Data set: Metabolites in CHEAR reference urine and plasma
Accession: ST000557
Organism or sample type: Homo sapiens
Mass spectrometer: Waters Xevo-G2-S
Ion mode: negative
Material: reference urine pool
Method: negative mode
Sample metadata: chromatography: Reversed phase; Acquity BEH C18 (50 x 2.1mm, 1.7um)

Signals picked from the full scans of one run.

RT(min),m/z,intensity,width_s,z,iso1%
0.91,951.052,9.3e3,14,-,-
0.91,633.017,9.1e3,14,-,-
0.91,907.040,9.0e3,19,-,-
0.91,481.003,9.0e3,7,-,-
0.91,557.016,8.3e3,11,-,-
0.91,909.049,8.0e3,8,-,-
0.91,354.991,7.9e3,10,-,-
0.91,499.017,7.9e3,10,-,-
0.91,969.065,7.6e3,9,-,-
0.91,1075.077,7.4e3,7,-,-
0.91,823.049,7.1e3,21,-,-
0.91,238.995,6.9e3,23,-,-
0.91,267.012,6.9e3,25,-,-
0.91,1005.047,6.4e3,10,-,-
0.91,343.008,6.2e3,4,-,-
0.91,641.049,6.1e3,11,-,-
0.91,306.986,6.0e3,8,-,-
0.91,178.995,5.5e3,8,-,-
0.93,397.004,1.9e4,51,-,-
0.93,613.023,1.3e4,14,-,-
0.93,823.041,1.2e4,7,-,-
0.93,747.050,9.8e3,6,-,-
0.93,647.022,9.6e3,12,-,-
0.93,369.005,9.5e3,17,-,-
0.93,563.008,9.4e3,13,-,-
0.93,805.051,8.9e3,13,-,-
0.93,535.024,8.9e3,9,-,-
0.93,819.039,8.7e3,8,-,-
0.93,432.995,8.5e3,19,-,-
0.93,457.006,8.0e3,5,-,-
0.93,567.019,7.5e3,13,-,-
0.93,393.005,7.1e3,8,-,-
0.93,935.072,6.9e3,8,-,-
0.93,635.039,6.8e3,9,-,-
0.93,385.010,6.7e3,5,-,-
0.93,283.005,6.5e3,6,-,-
0.93,209.006,6.0e3,5,-,-
0.93,162.999,6.0e3,7,-,-
0.93,939.036,5.8e3,9,-,-
0.93,735.050,5.4e3,7,-,-
0.93,149.994,5.3e3,44,-,-
0.94,451.119,1.6e4,55,-,-
0.94,194.989,1.4e4,19,-,-
0.94,791.037,1.2e4,10,-,-
0.94,373.003,1.1e4,8,-,-
0.94,885.055,1.0e4,10,-,-
0.94,697.041,1.0e4,13,-,-
0.94,815.054,1.0e4,6,-,-
0.94,649.024,1.0e4,17,-,-
0.94,851.052,9.9e3,10,-,-
0.94,410.996,9.2e3,11,-,-
0.94,681.016,9.1e3,9,-,-
0.94,671.015,8.5e3,10,-,-
0.94,623.010,8.0e3,7,-,-
0.94,831.030,8.0e3,19,-,-
0.94,737.042,7.8e3,7,-,-
0.94,591.004,7.6e3,16,-,-
0.94,869.059,7.2e3,8,-,-
0.94,845.055,7.0e3,16,-,-
0.94,379.008,6.7e3,8,-,-
0.94,755.054,6.6e3,8,-,-
0.94,355.010,6.2e3,6,-,-
0.94,1023.074,6.2e3,6,-,-
0.97,130.993,1.6e4,16,-,-
0.97,601.027,1.3e4,7,-,-
0.97,467.002,1.2e4,12,-,-
0.97,129.019,1.2e4,17,-,-
0.97,903.041,1.2e4,17,-,-
0.97,731.023,1.1e4,18,-,-
0.97,843.045,1.1e4,6,-,-
0.97,841.050,1.1e4,12,-,-
0.97,617.011,1.1e4,13,-,-
0.97,795.041,1.0e4,17,-,-
0.97,913.050,9.6e3,8,-,-
0.97,577.026,9.5e3,18,-,-
0.97,865.040,9.4e3,27,-,-
0.97,629.014,9.3e3,16,-,-
0.97,691.020,8.1e3,9,-,-
0.97,787.017,7.9e3,16,-,-
0.97,781.037,7.8e3,9,-,-
0.97,809.053,7.7e3,8,-,-
0.97,415.009,7.7e3,11,-,-
0.97,297.000,7.7e3,18,-,-
0.97,168.991,7.5e3,29,-,-
0.97,599.004,7.0e3,6,-,-
0.97,356.986,6.0e3,7,-,-
0.98,434.097,3.0e4,14,1,22
0.98,555.012,1.2e4,11,-,-
0.98,483.001,1.1e4,11,-,-
0.98,350.991,1.1e4,10,-,-
0.98,895.044,9.9e3,14,-,-
0.98,521.000,9.4e3,8,-,-
0.98,485.012,9.4e3,8,-,-
0.98,579.006,9.2e3,14,-,-
0.98,937.031,8.9e3,19,-,-
0.98,631.002,8.0e3,11,-,-
0.98,715.042,7.7e3,7,-,-
0.98,1033.052,7.6e3,11,-,-
0.98,689.007,7.4e3,11,-,-
0.98,530.999,7.3e3,13,-,-
0.98,875.039,7.0e3,18,-,-
0.98,528.997,5.6e3,22,-,-
0.98,368.982,5.3e3,7,-,-
1.00,713.032,1.2e4,11,-,-
1.00,627.027,1.1e4,24,-,-
1.00,457.000,9.2e3,11,-,-
1.00,245.012,8.5e3,24,-,-
1.00,232.008,8.3e3,8,-,-
1.00,263.022,8.2e3,40,-,-
1.00,749.031,7.4e3,11,-,-
1.00,797.051,6.9e3,7,-,-
1.00,965.038,6.6e3,14,-,-
1.02,362.999,1.3e4,13,-,-
1.02,747.018,1.1e4,24,-,-
1.02,883.043,1.1e4,27,-,-
1.02,501.002,1.0e4,21,-,-
1.02,571.012,1.0e4,29,-,-
1.02,761.022,1.0e4,18,-,-
1.02,855.037,9.2e3,18,-,-
1.02,793.026,9.0e3,7,-,-
1.02,925.045,9.0e3,12,-,-
1.02,436.084,8.8e3,8,-,-
1.02,933.032,8.7e3,7,-,-
1.02,825.023,8.4e3,11,-,-
1.02,294.986,8.3e3,16,-,-
1.02,377.022,7.8e3,16,-,-
1.02,508.993,7.7e3,7,-,-
1.02,771.019,7.7e3,8,-,-
1.02,443.009,7.3e3,8,-,-
1.02,811.041,7.2e3,19,-,-
1.02,671.009,7.1e3,4,-,-
1.02,923.034,7.1e3,12,-,-
1.02,767.046,6.9e3,8,-,-
1.02,723.020,6.0e3,10,-,-
1.03,537.014,1.3e4,12,-,-
1.03,569.024,1.2e4,15,-,-
1.03,332.997,1.2e4,6,-,-
1.03,585.015,1.2e4,13,-,-
1.03,589.010,1.1e4,8,-,-
1.03,489.001,1.1e4,14,-,-
1.03,316.986,1.0e4,27,-,-
1.03,326.990,9.6e3,7,-,-
1.03,677.035,9.6e3,7,-,-
1.03,725.026,9.5e3,8,-,-
1.03,395.002,9.5e3,17,-,-
1.03,503.002,9.5e3,16,-,-
1.03,515.004,8.8e3,11,-,-
1.03,945.045,8.6e3,16,-,-
1.03,837.028,8.5e3,8,-,-
1.03,428.993,8.5e3,17,-,-
1.03,857.025,8.2e3,16,-,-
1.03,899.030,8.1e3,8,-,-
1.03,380.992,7.8e3,9,-,-
1.03,663.008,7.8e3,10,-,-
1.03,825.048,7.4e3,11,-,-
1.03,131.035,6.5e3,34,-,-
1.03,1011.062,6.4e3,8,-,-
1.03,759.011,6.3e3,8,-,-
1.03,439.012,5.5e3,31,-,-
1.03,436.076,5.4e3,32,-,-
1.05,361.005,2.5e4,46,-,-
1.05,344.995,1.2e4,10,-,-
1.05,298.994,1.1e4,16,-,-
1.05,338.989,1.0e4,9,-,-
1.05,497.011,9.9e3,26,-,-
1.05,406.995,9.7e3,24,-,-
1.05,727.037,9.6e3,6,-,-
1.05,553.007,9.6e3,15,-,-
1.05,417.008,9.6e3,5,-,-
1.05,733.033,9.2e3,10,-,-
1.05,278.987,9.2e3,10,-,-
1.05,246.983,8.9e3,12,-,-
1.05,845.023,8.8e3,13,-,-
1.05,721.020,8.5e3,20,-,-
1.05,266.988,8.5e3,10,-,-
1.05,619.033,8.4e3,8,-,-
1.05,144.992,8.0e3,10,-,-
1.05,815.027,7.8e3,25,-,-
1.05,729.031,7.7e3,7,-,-
1.05,319.006,7.6e3,37,-,-
1.05,413.000,7.4e3,7,-,-
1.05,1039.041,7.4e3,11,-,-
1.05,661.035,7.3e3,8,-,-
1.05,873.031,6.8e3,17,-,-
1.05,955.039,6.3e3,9,-,-
1.05,981.036,6.1e3,8,-,-
1.05,427.007,6.0e3,8,-,-
1.07,545.014,1.3e4,13,-,-
1.07,240.987,1.3e4,24,-,-
1.07,346.989,1.3e4,6,-,-
1.07,307.000,1.2e4,7,-,-
1.07,147.066,1.2e4,27,-,-
1.07,719.025,1.1e4,17,-,-
1.07,523.005,1.0e4,17,-,-
1.07,785.033,1.0e4,25,-,-
1.07,751.036,9.6e3,28,-,-
1.07,789.047,9.6e3,15,-,-
1.07,389.006,9.6e3,14,-,-
1.07,312.992,9.3e3,25,-,-
1.07,336.988,9.2e3,12,-,-
